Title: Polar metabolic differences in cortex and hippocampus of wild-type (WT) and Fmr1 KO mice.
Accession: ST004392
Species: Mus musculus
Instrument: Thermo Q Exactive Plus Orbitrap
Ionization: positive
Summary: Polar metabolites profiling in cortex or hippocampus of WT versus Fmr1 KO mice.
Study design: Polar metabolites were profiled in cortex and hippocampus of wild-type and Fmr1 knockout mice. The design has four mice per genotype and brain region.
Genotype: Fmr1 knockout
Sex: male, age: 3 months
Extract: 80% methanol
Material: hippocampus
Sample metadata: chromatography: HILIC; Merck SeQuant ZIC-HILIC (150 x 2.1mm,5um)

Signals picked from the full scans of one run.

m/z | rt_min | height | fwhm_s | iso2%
324.059 | 9.96 | 1.0e6 | 30 | -
621.193 | 9.96 | 8.0e5 | 55 | -
621.569 | 9.96 | 7.5e5 | 59 | -
104.107 | 9.98 | 7.8e7 | 4 | -
710.220 | 9.98 | 1.2e6 | 59 | -
508.003 | 10.03 | 1.3e6 | 26 | -
709.934 | 10.05 | 1.7e6 | 55 | -
203.052 | 10.10 | 1.6e6 | 14 | -
104.111 | 10.10 | 1.2e6 | 20 | -
359.085 | 10.10 | 1.2e6 | 16 | -
205.155 | 10.10 | 1.0e6 | 17 | -
132.077 | 10.15 | 3.2e7 | 6 | -
709.791 | 10.15 | 1.3e6 | 53 | -
405.009 | 10.15 | 1.2e6 | 20 | -
258.110 | 10.15 | 9.7e5 | 6 | -
90.055 | 10.15 | 6.6e5 | 7 | -
710.077 | 10.17 | 1.6e6 | 52 | -
621.444 | 10.17 | 1.2e6 | 52 | -
104.107 | 10.19 | 1.7e8 | 19 | -
105.111 | 10.19 | 9.7e6 | 20 | -
710.364 | 10.24 | 8.7e5 | 55 | -
157.079 | 10.27 | 3.6e6 | 6 | -
155.154 | 10.27 | 1.7e6 | 10 | -
215.154 | 10.27 | 1.4e6 | 6 | -
185.111 | 10.27 | 1.4e6 | 9 | -
621.318 | 10.27 | 1.3e6 | 52 | -
104.104 | 10.27 | 9.7e5 | 10 | -
828.088 | 10.27 | 6.7e5 | 32 | -
152.057 | 10.29 | 2.2e6 | 22 | -
364.065 | 10.31 | 6.8e6 | 22 | 2
343.053 | 10.36 | 1.2e6 | 27 | -
132.077 | 10.41 | 2.1e7 | 6 | -
148.060 | 10.41 | 1.3e7 | 24 | 1
84.045 | 10.41 | 1.9e6 | 27 | -
305.098 | 10.43 | 2.0e7 | 22 | 2
350.155 | 10.43 | 8.1e6 | 23 | 2
631.170 | 10.43 | 1.8e6 | 20 | 7
287.087 | 10.43 | 9.4e5 | 22 | -
327.080 | 10.46 | 4.6e6 | 27 | -
366.150 | 10.46 | 2.1e6 | 16 | -
175.144 | 10.46 | 1.1e6 | 20 | -
242.642 | 10.48 | 7.8e5 | 22 | -
277.103 | 10.51 | 2.0e6 | 22 | -
261.037 | 10.60 | 1.1e6 | 32 | -
203.150 | 10.63 | 1.8e6 | 20 | -
355.019 | 10.72 | 1.1e6 | 20 | -
132.077 | 10.75 | 6.5e6 | 28 | -
307.585 | 10.80 | 6.7e5 | 19 | -
613.159 | 10.85 | 5.5e6 | 20 | 9
118.086 | 10.87 | 6.2e6 | 28 | -
307.083 | 10.87 | 2.9e6 | 17 | -
444.031 | 11.11 | 2.9e6 | 22 | 3
132.077 | 11.11 | 2.5e6 | 23 | -
884.683 | 11.19 | 1.0e6 | 25 | -
884.525 | 11.19 | 8.4e5 | 10 | -
933.498 | 11.19 | 6.4e5 | 20 | -
988.938 | 11.21 | 8.4e5 | 19 | -
988.585 | 11.23 | 2.2e6 | 23 | -
988.644 | 11.23 | 2.1e6 | 20 | 4
933.775 | 11.23 | 1.9e6 | 25 | -
988.526 | 11.23 | 1.6e6 | 23 | -
988.467 | 11.23 | 1.4e6 | 23 | -
884.630 | 11.23 | 8.8e5 | 25 | -
933.831 | 11.26 | 1.9e6 | 25 | -
933.720 | 11.26 | 1.8e6 | 25 | -
988.879 | 11.26 | 1.2e6 | 28 | -
215.016 | 11.26 | 9.6e5 | 19 | -
884.577 | 11.26 | 8.6e5 | 16 | -
988.702 | 11.28 | 1.9e6 | 25 | -
933.609 | 11.28 | 1.2e6 | 29 | -
988.408 | 11.28 | 1.1e6 | 22 | -
934.053 | 11.28 | 8.4e5 | 25 | -
884.735 | 11.28 | 8.3e5 | 25 | -
884.788 | 11.28 | 7.1e5 | 25 | -
884.893 | 11.28 | 6.7e5 | 16 | -
988.997 | 11.28 | 6.4e5 | 23 | -
988.761 | 11.31 | 1.8e6 | 23 | 6
933.664 | 11.31 | 1.7e6 | 25 | -
933.553 | 11.31 | 8.6e5 | 26 | -
988.349 | 11.33 | 8.4e5 | 22 | -
189.160 | 11.36 | 7.5e6 | 19 | -
988.820 | 11.38 | 1.4e6 | 25 | -
464.081 | 11.38 | 1.1e6 | 20 | -
739.798 | 11.50 | 7.8e5 | 16 | -
693.562 | 11.50 | 6.4e5 | 9 | -
716.064 | 11.53 | 7.7e5 | 15 | -
716.032 | 11.53 | 7.4e5 | 13 | -
821.886 | 11.53 | 6.9e5 | 10 | -
765.309 | 11.53 | 6.5e5 | 20 | -
693.687 | 11.53 | 6.4e5 | 15 | -
215.154 | 11.55 | 9.6e5 | 6 | -
739.967 | 11.55 | 7.5e5 | 9 | -
739.832 | 11.55 | 7.3e5 | 19 | -
739.866 | 11.55 | 7.3e5 | 15 | -
792.641 | 11.55 | 6.8e5 | 19 | -
765.448 | 11.55 | 6.7e5 | 7 | -
739.765 | 11.57 | 9.2e5 | 13 | -
739.899 | 11.57 | 8.5e5 | 10 | -
739.999 | 11.57 | 6.5e5 | 10 | -
693.656 | 11.60 | 7.3e5 | 12 | -
